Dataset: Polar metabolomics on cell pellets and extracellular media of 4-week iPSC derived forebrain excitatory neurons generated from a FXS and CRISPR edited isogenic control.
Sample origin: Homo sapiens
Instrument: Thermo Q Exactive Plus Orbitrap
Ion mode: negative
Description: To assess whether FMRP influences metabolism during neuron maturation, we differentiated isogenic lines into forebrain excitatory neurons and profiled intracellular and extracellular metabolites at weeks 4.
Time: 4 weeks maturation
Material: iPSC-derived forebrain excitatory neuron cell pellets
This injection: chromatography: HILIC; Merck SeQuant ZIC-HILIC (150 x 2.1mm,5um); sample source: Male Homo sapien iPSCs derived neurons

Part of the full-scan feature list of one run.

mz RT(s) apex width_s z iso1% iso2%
162.055 63 6.6e4 7 - - -
265.085 63 6.1e4 4 - - -
141.091 63 6.0e4 9 - - -
156.066 63 5.9e4 6 - - -
76.987 64 2.6e5 36 - - -
154.025 64 9.9e4 7 - - -
148.014 64 8.1e4 7 - - -
195.052 64 5.9e4 7 - - -
123.044 66 8.5e4 12 - - -
185.111 66 7.8e4 13 - - -
97.028 66 6.8e4 17 - - -
168.049 66 6.0e4 7 - - -
146.965 67 9.4e4 7 - - -
122.966 67 7.1e4 10 - - -
108.027 67 5.6e4 7 - - -
312.012 69 7.6e4 19 - - -
190.081 69 7.2e4 10 - - -
257.116 70 1.6e5 13 - - -
106.044 70 1.4e5 9 - - -
241.121 70 1.1e5 13 - - -
192.088 70 1.0e5 9 - - -
170.072 70 1.0e5 19 - - -
136.039 70 9.7e4 12 - - -
206.068 70 8.8e4 12 - - -
209.068 70 8.3e4 10 - - -
112.998 70 8.0e4 25 - - -
281.116 70 7.6e4 39 - - -
140.034 70 7.6e4 55 - - -
265.121 70 7.3e4 7 - - -
173.065 70 6.9e4 6 - - -
290.116 70 6.9e4 4 - - -
198.954 70 6.6e4 12 - - -
285.111 70 6.0e4 12 - - -
207.052 70 6.0e4 9 - - -
166.098 70 5.9e4 9 - - -
293.127 70 5.8e4 4 - - -
244.906 70 5.8e4 41 - - -
198.042 70 5.8e4 7 - - -
138.019 72 7.2e4 39 - - -
121.029 73 3.0e5 9 - - -
